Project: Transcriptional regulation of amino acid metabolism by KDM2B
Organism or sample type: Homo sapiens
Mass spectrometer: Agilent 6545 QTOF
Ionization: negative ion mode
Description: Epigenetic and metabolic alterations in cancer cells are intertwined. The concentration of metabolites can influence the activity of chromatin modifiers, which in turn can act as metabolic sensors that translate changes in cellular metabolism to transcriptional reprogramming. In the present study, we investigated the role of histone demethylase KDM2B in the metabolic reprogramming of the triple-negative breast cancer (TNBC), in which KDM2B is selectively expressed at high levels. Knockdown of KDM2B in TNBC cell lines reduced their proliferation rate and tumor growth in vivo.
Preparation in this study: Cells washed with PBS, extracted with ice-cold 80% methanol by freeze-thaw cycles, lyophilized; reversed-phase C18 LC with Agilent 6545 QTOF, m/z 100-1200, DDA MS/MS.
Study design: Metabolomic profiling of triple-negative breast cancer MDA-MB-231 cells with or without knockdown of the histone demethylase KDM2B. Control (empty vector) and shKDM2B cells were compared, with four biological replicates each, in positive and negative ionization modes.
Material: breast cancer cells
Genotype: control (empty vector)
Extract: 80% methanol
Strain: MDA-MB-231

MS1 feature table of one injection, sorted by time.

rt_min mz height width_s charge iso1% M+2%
15.37 593.0254 5.2e4 19 - - -
15.37 579.0083 5.1e4 5 - - -
15.37 535.0024 4.2e4 16 - - -
15.37 191.9316 3.7e4 116 - - -
15.38 525.0176 4.1e4 17 - - -
15.38 498.2909 3.7e4 4 - - -
15.39 103.0230 7.6e4 17 - - -
15.39 351.0091 6.6e4 55 - - -
15.39 501.0367 4.2e4 7 - - -
15.39 584.9981 3.7e4 3 - - -
15.39 435.0079 3.6e4 21 - - -
15.40 625.0106 4.5e4 34 - - -
15.41 146.0110 3.7e4 14 - - -
15.42 503.0147 4.0e4 26 - - -
15.43 341.1792 2.3e5 5 1 20 -
15.44 697.0501 4.5e4 25 - - -
15.44 563.0144 4.5e4 6 - - -
15.44 585.0184 4.2e4 16 - - -
15.46 557.0247 3.8e4 16 - - -
15.46 471.0082 3.7e4 33 - - -
15.47 448.3075 8.4e4 4 1 36 -
15.47 399.0276 4.5e4 2 - - -
15.48 267.1602 7.7e4 4 - - -
15.49 565.0120 4.2e4 21 - - -
15.49 547.0021 3.9e4 7 - - -
15.49 545.0236 4.1e4 4 - - -
15.49 615.0482 4.0e4 7 - - -
15.50 829.0494 4.2e4 50 - - -
15.51 305.1871 1.5e5 4 1 22 -
15.51 262.1818 5.9e4 4 - - -
15.51 255.2331 5.7e4 19 - - -
15.51 278.0517 4.3e4 10 - - -
15.53 441.0985 2.0e5 5 1 24 -
15.53 579.0286 4.0e4 16 - - -
15.53 453.2870 1.7e5 3 1 33 -
15.53 407.2813 6.4e4 4 - - -
15.53 811.0584 3.8e4 36 - - -
15.54 453.0991 8.7e4 4 1 28 -
15.54 793.0317 3.9e4 37 - - -
15.54 467.0146 3.7e4 53 - - -
15.55 293.1797 6.9e4 4 - - -
15.55 419.0325 4.5e4 7 - - -
15.55 256.1921 4.1e4 4 - - -
15.55 501.0365 3.9e4 5 - - -
15.55 563.0335 3.7e4 3 - - -
15.55 557.0048 3.5e4 9 - - -
15.58 215.1650 5.1e4 4 - - -
15.61 563.0140 3.6e4 27 - - -
15.62 525.0180 3.5e4 6 - - -
15.63 363.0884 3.0e5 5 1 25 -
15.65 315.2537 1.2e5 5 1 22 -
15.65 409.0939 4.9e4 3 - - -
15.65 146.0110 4.0e4 24 - - -
15.65 597.0181 3.7e4 29 - - -
15.67 102.9554 7.9e4 10 - - -
15.67 765.0356 4.9e4 15 - - -
15.68 341.1642 3.3e5 4 1 19 27
15.68 234.1858 5.7e4 5 - - -
15.68 797.0430 4.1e4 48 - - -
15.68 368.1826 3.7e4 3 - - -
15.71 287.2234 2.5e5 7 1 18 -
15.71 313.2385 1.4e5 7 - - -
15.71 547.0211 3.8e4 9 - - -
15.77 325.1481 4.1e4 5 - - -
15.78 257.2122 6.3e4 5 - - -
15.78 453.0186 3.8e4 12 - - -
15.79 459.0648 1.8e5 4 1 27 27
15.79 783.0264 3.8e4 51 - - -
15.80 229.1809 2.6e5 4 1 14 -
15.83 323.1530 3.7e4 4 - - -
15.84 801.0169 3.8e4 6 - - -
15.84 907.0402 3.6e4 6 - - -
15.86 235.1701 1.9e5 4 1 17 -
15.86 470.0879 1.4e5 4 1 28 -
15.86 349.1802 4.9e4 3 - - -
15.87 291.1602 2.9e5 6 1 16 -
15.87 343.2132 4.6e4 6 - - -
15.87 499.0212 3.9e4 7 - - -
15.87 875.0336 3.6e4 32 - - -
15.91 747.0469 3.9e4 30 - - -
15.93 241.1811 8.2e4 5 - - -
15.93 418.9966 3.6e4 4 - - -
15.95 160.9754 4.8e4 6 - - -
15.97 315.2539 2.3e5 5 1 20 -
16.00 329.2338 5.9e4 9 - - -
16.00 327.2175 5.3e4 5 - - -
16.00 451.0384 4.7e4 18 - - -
16.00 497.3483 3.8e4 4 - - -
16.01 371.1724 5.4e4 6 - - -
16.01 451.0029 4.2e4 9 - - -
16.02 291.1602 2.8e5 5 1 19 -
16.02 333.1354 9.8e4 2 - - -
16.04 307.1587 1.5e5 5 - - -
16.05 103.0230 8.0e4 6 - - -
16.08 355.1952 4.4e4 6 - - -
16.09 629.0249 3.5e4 12 - - -
16.10 311.2233 6.2e4 7 - - -
16.12 439.1192 2.0e5 4 1 31 -
16.13 206.0165 9.4e4 4 - - -
16.14 291.0659 1.6e5 5 - - -
16.16 160.9753 4.7e4 21 - - -
16.17 317.1869 1.0e5 4 - - -
16.17 313.1579 7.1e4 6 1 26 -
16.18 371.2437 7.7e4 4 - - -
16.18 229.1804 4.8e4 5 - - -
16.21 415.3183 3.5e5 5 1 23 -
16.21 201.0220 4.8e4 151 - - -
16.21 451.0026 3.9e4 8 - - -
16.22 287.2233 1.4e5 7 1 19 -
16.23 427.0986 1.5e5 4 1 33 -
16.24 473.1044 5.7e4 4 1 27 -
16.24 129.0197 5.5e4 4 - - -
16.27 277.1921 3.5e4 16 - - -
16.28 146.0109 4.9e4 8 - - -
16.28 501.0367 3.9e4 41 - - -
16.29 397.1387 1.0e5 6 1 23 -
16.30 129.0545 6.6e4 4 - - -
16.30 365.1409 4.0e4 7 - - -
16.31 269.2126 1.6e5 4 1 19 -
16.31 517.1288 5.6e4 6 1 37 -
16.32 512.2997 2.3e5 4 1 28 -
16.32 206.0165 9.9e4 3 - - -
16.32 137.0232 3.8e4 26 - - -
16.38 305.1757 6.0e4 4 1 27 -
16.39 146.0303 4.8e4 28 - - -
16.40 347.0529 3.8e4 17 - - -
16.43 247.0281 2.4e5 196 - - -
16.44 271.2277 2.0e5 4 - - -
16.44 305.1871 5.5e4 121 - - -
16.44 160.9753 4.1e4 6 - - -
16.48 311.2233 1.3e5 2 1 19 -
16.48 315.2177 4.4e4 3 - - -
16.49 269.2126 3.2e5 4 1 20 -
16.50 483.1088 5.8e4 5 1 41 -
16.50 283.2277 3.6e4 5 - - -
16.51 255.1964 6.9e4 5 - - -
16.52 299.2228 1.7e5 5 1 22 -
16.52 129.0546 5.3e4 15 - - -
16.53 279.1636 8.7e4 6 - - -
16.53 449.0060 4.4e4 40 - - -
16.54 437.2919 6.3e4 3 - - -
16.54 416.3387 4.3e4 3 - - -
16.55 206.0165 1.0e5 11 - - -
16.55 348.0598 4.4e4 136 - - -
16.57 363.0723 4.4e4 64 - - -
16.58 271.2277 2.5e5 4 1 19 -
16.58 512.2999 2.1e5 5 1 25 -
16.58 163.0388 8.5e4 97 - - -
16.61 503.1307 4.7e4 6 1 38 -
16.63 451.0386 4.6e4 4 - - -
16.63 160.9753 4.4e4 26 - - -
16.64 136.9085 4.0e4 18 - - -
16.66 588.2976 3.7e4 7 - - -
16.67 371.2438 4.3e4 8 - - -
16.68 257.1760 6.5e4 4 - - -
16.69 291.0659 1.8e5 28 - - -
16.72 451.0026 4.2e4 19 - - -
16.72 538.3158 1.1e5 9 1 28 -
16.74 269.2127 2.9e5 4 1 19 -
16.74 243.1964 1.3e5 5 1 15 -
16.74 136.9902 1.2e5 4 - - -
16.74 321.1745 7.9e4 5 1 20 -
16.74 449.0241 4.2e4 14 - - -
16.74 207.0460 1.2e5 281 - - -
16.74 163.0387 8.7e4 17 - - -
16.75 117.0179 1.9e5 797 - - -
16.76 271.2277 2.6e5 4 1 19 -
16.76 493.0120 3.6e4 33 - - -
16.78 315.2536 2.1e5 6 1 19 -
16.79 285.2437 5.9e4 5 - - -
16.79 287.2233 3.6e4 6 - - -
16.79 170.8697 3.8e4 36 - - -
16.80 137.0232 3.8e4 4 - - -
16.84 291.0659 1.6e5 4 - - -
16.86 416.3386 5.9e4 4 - - -
16.87 283.0006 4.3e4 72 - - -
16.87 136.9085 4.2e4 9 - - -
16.89 206.0493 9.6e4 3 - - -
16.90 180.8988 9.2e4 449 - - -
16.90 538.3158 6.9e4 9 - - -
16.90 257.0058 4.1e4 104 - - -
16.94 417.0004 4.5e4 75 - - -
16.94 417.1939 3.7e4 11 - - -
16.95 413.0248 4.3e4 70 - - -
16.95 321.2101 3.6e4 4 - - -
16.96 297.2432 3.2e5 7 1 21 -
16.96 379.1566 8.1e4 16 1 21 -
16.96 371.0149 4.3e4 30 - - -
16.96 435.0077 4.2e4 161 - - -
16.96 343.2493 4.0e4 8 - - -
16.97 313.2381 2.6e5 2 - - -
16.97 500.2780 1.9e5 4 1 20 -
16.97 129.0545 5.3e4 19 - - -
16.97 423.3267 4.1e4 6 - - -
17.00 397.2271 2.2e5 5 1 21 -
17.01 588.3312 5.5e4 5 1 41 -
17.02 483.0083 4.9e4 60 - - -
17.03 163.0387 7.1e4 6 - - -
17.04 206.0165 1.1e5 31 - - -
17.05 137.0050 4.3e4 11 - - -
17.05 451.0378 4.1e4 4 - - -
17.09 313.1645 1.3e5 9 - - -
17.12 421.2271 1.2e5 5 1 26 -
17.12 441.2523 9.9e4 5 1 27 -
17.12 283.0003 4.0e4 16 - - -
17.13 397.0299 3.8e4 5 - - -
17.14 291.0071 1.8e5 14 - - -
17.14 315.2536 1.3e5 8 1 20 -
17.15 136.9085 3.8e4 5 - - -
17.16 443.3498 1.0e5 4 1 32 -
17.17 465.2895 7.9e4 5 1 34 -
17.17 160.9754 4.8e4 7 - - -
17.20 451.0027 4.7e4 10 - - -
17.21 257.2122 1.8e5 4 1 16 -
17.21 485.2787 4.8e4 5 - - -
17.22 161.0232 5.6e4 3 - - -
17.22 285.2437 4.2e4 5 - - -
17.23 323.1902 1.2e5 6 1 18 -
17.24 128.9956 5.2e4 26 - - -
17.25 451.0384 4.4e4 6 - - -
17.25 467.3046 3.7e4 6 - - -
17.26 417.0164 4.9e4 6 - - -
17.26 453.0179 4.0e4 54 - - -
17.27 397.0298 4.2e4 8 - - -
17.28 297.2432 1.1e5 5 1 19 -
17.28 419.0325 5.5e4 100 - - -
17.28 283.0002 4.3e4 6 - - -
17.30 540.3321 1.5e5 4 1 36 -
17.30 474.2854 1.4e5 13 - - -
17.31 403.0211 4.3e4 22 - - -
17.34 383.3173 3.8e4 6 - - -
17.34 137.0050 3.7e4 10 - - -
17.36 317.2338 8.0e4 4 1 20 -
17.36 339.2152 7.7e4 4 1 19 -
17.37 327.2540 1.1e5 3 - - -
17.37 160.9754 4.4e4 9 - - -
17.37 377.2524 4.0e4 3 - - -
17.37 397.0114 4.0e4 5 - - -
17.37 363.0283 3.9e4 7 - - -
17.38 361.1668 3.7e4 6 - - -
17.39 451.0388 4.6e4 3 - - -
17.41 613.4290 3.7e4 7 - - -
17.41 137.0232 3.7e4 4 - - -
17.41 371.3167 3.5e4 3 - - -
17.42 449.0061 3.9e4 38 - - -
17.44 297.2431 1.7e5 5 1 25 -
17.44 522.2844 4.4e4 4 - - -
17.44 343.2494 3.8e4 4 - - -
17.45 335.1895 5.1e4 7 - - -
17.45 429.0364 4.1e4 53 - - -
17.45 452.2780 4.0e4 3 - - -
17.46 283.2278 8.2e4 4 - - -
17.46 417.0177 3.5e4 7 - - -
17.47 582.5303 2.7e5 30 1 20 -
17.47 299.2596 1.6e5 5 1 27 -
17.47 313.2382 5.3e4 8 - - -
17.48 571.4973 8.1e4 28 - - -
17.48 451.3071 7.1e4 5 - - -
17.48 161.0231 4.3e4 8 - - -
17.49 111.0186 3.9e4 18 - - -
17.50 395.2557 4.0e4 3 - - -
17.50 533.0418 3.5e4 6 - - -
17.51 367.2164 8.3e4 6 1 20 -
17.51 467.0147 3.8e4 60 - - -
17.52 540.3319 2.8e5 5 1 30 7
17.52 565.0121 3.9e4 30 - - -
17.52 449.0241 3.6e4 4 - - -
17.53 566.3458 1.1e5 5 1 33 -
17.53 207.0175 8.3e4 5 - - -
17.54 180.9721 7.8e4 9 - - -
17.54 495.3185 5.3e4 65 - - -
17.54 313.0116 3.7e4 107 - - -
17.55 180.8988 8.5e4 7 - - -
17.57 431.2087 3.6e4 12 - - -
17.59 551.0333 5.0e4 126 - - -
17.60 393.1718 7.5e4 10 1 21 -
17.60 312.2546 7.0e4 4 - - -
17.60 433.3339 5.2e4 7 - - -
17.61 285.2072 1.2e5 4 1 17 -
17.61 485.0246 3.7e4 21 - - -
17.63 299.2595 1.8e5 4 1 24 -
17.65 297.2431 2.3e5 4 1 18 -
17.65 478.2939 5.1e4 4 - - -
17.65 343.2490 4.0e4 4 - - -
17.65 303.0558 4.9e4 13 - - -
17.65 451.0026 4.3e4 3 - - -
17.65 170.8697 4.2e4 7 - - -
17.66 411.2430 4.1e4 6 - - -
17.66 613.4297 3.5e4 4 - - -
17.67 445.0312 3.8e4 21 - - -
17.69 331.0224 4.0e4 15 - - -
17.73 566.3458 9.6e4 5 1 32 -
17.75 161.0232 4.4e4 7 - - -
17.75 341.2704 9.0e4 4 1 23 -
17.75 374.9900 3.5e4 19 - - -
17.76 170.8321 3.9e4 17 - - -
17.77 180.9721 8.1e4 5 - - -
17.78 397.0301 4.3e4 25 - - -
17.79 429.0362 4.6e4 17 - - -
17.79 471.0082 3.6e4 159 - - -
17.80 435.2113 1.6e5 8 1 29 -
17.80 583.0407 3.8e4 18 - - -
17.81 553.4946 5.2e4 16 1 37 -
17.82 331.0456 4.5e4 4 - - -
17.83 180.8988 9.1e4 6 - - -
17.83 419.3012 6.2e4 3 1 28 -
17.83 365.0238 5.9e4 128 - - -
17.83 475.0211 3.8e4 94 - - -
17.83 215.0418 3.8e4 6 - - -
17.85 473.0045 6.2e4 138 - - -
17.85 307.1949 4.6e4 6 - - -
17.85 137.0050 4.4e4 28 - - -
17.86 613.3645 4.3e4 15 - - -
17.86 403.0211 4.2e4 23 - - -
17.86 395.0343 3.6e4 4 - - -
17.90 337.2052 3.5e5 7 1 18 -
17.90 419.0326 6.2e4 71 - - -
17.90 613.4292 4.3e4 6 - - -
17.90 349.2054 3.8e4 8 - - -
17.92 269.2124 4.2e4 14 - - -
17.94 170.8697 3.6e4 12 - - -
17.95 538.3856 4.7e4 45 - - -
17.95 403.0017 3.9e4 14 - - -
17.95 215.0089 3.7e4 19 - - -
17.95 451.0386 5.2e4 19 - - -
17.95 223.8484 5.2e4 55 - - -
17.95 385.0110 4.6e4 123 - - -
17.95 418.3444 4.0e4 55 - - -
17.96 453.0180 4.0e4 54 - - -
17.97 615.4265 4.3e4 47 - - -
17.97 413.0046 4.0e4 4 - - -
17.98 509.3339 4.4e4 53 - - -
18.00 391.2526 1.3e5 28 - - -
18.00 221.8512 5.5e4 21 1 27 -
18.00 403.0210 4.2e4 31 - - -
18.00 110.9839 3.9e4 5 - - -
18.00 445.0123 3.5e4 10 - - -
18.02 489.3624 1.4e5 31 1 33 -
18.02 367.2646 7.2e4 4 1 34 -
18.02 447.0272 5.4e4 131 - - -
18.02 381.3370 3.9e4 6 - - -
18.03 399.2756 2.2e5 4 1 23 -
18.03 537.3861 1.3e5 64 - - -
18.03 417.3416 1.3e5 71 - - -
18.03 180.9721 9.0e4 16 - - -
18.03 465.0181 6.1e4 126 - - -
18.03 627.3786 4.5e4 41 - - -
18.03 429.0362 3.9e4 10 - - -
18.05 385.3147 1.0e5 50 1 28 -
18.06 525.3574 6.4e4 42 1 39 -
18.06 614.4300 4.4e4 51 - - -
18.06 467.0144 4.1e4 58 - - -
18.06 445.0317 3.7e4 10 - - -
18.07 285.2437 2.2e5 5 1 18 -
18.07 479.0334 3.8e4 38 - - -
18.07 341.2703 3.8e4 7 - - -
18.08 197.8070 1.6e5 95 - - -
18.08 195.8101 1.3e5 65 - - -
18.08 451.0386 5.2e4 11 - - -
18.08 303.0077 4.3e4 13 - - -
18.08 427.0205 3.8e4 13 - - -
18.08 630.4421 3.7e4 46 - - -
18.11 337.0289 1.0e5 116 - - -
18.12 357.2649 5.2e4 5 1 20 -
18.14 160.8408 3.5e5 142 - - -
18.14 162.8380 3.5e5 138 1 4 32
18.14 199.8044 7.5e4 58 - - -
18.15 613.3642 6.1e4 12 - - -
18.15 355.2859 5.7e4 4 - - -
18.16 253.0102 4.5e4 88 - - -
18.17 137.0050 4.1e4 11 - - -
18.17 527.3542 3.9e4 22 - - -
18.18 397.0300 4.6e4 25 - - -
18.18 477.0184 3.6e4 26 - - -
18.19 327.2540 8.0e4 5 1 23 -
18.20 102.9553 1.2e5 158 - - -
18.20 207.0174 8.6e4 42 - - -
18.20 269.0061 6.9e4 123 - - -
18.21 381.2314 1.5e5 6 1 21 -
18.21 345.2653 7.1e4 3 1 27 -
18.21 126.8797 4.1e4 68 - - -
18.22 437.0233 8.2e4 122 - - -
18.22 367.2464 6.7e4 3 - - -
18.22 363.0282 4.8e4 35 - - -
18.22 343.0011 3.7e4 77 - - -
18.22 584.4389 3.6e4 12 - - -
18.22 457.0121 3.5e4 21 - - -
18.23 449.0061 4.3e4 52 - - -
18.23 529.0314 4.2e4 134 - - -
18.23 395.0142 4.0e4 46 - - -
18.24 110.9839 5.0e4 12 - - -
18.25 571.4190 6.9e4 44 1 39 -
18.25 185.0060 6.8e4 121 - - -
18.25 612.4322 5.4e4 16 - - -
18.25 257.0056 4.8e4 108 - - -
18.25 315.0275 4.8e4 128 - - -
18.25 486.2916 3.7e4 7 - - -
18.25 586.4370 3.7e4 28 - - -
18.25 657.4364 3.7e4 11 1 48 -
18.26 501.4150 1.5e5 9 1 31 -
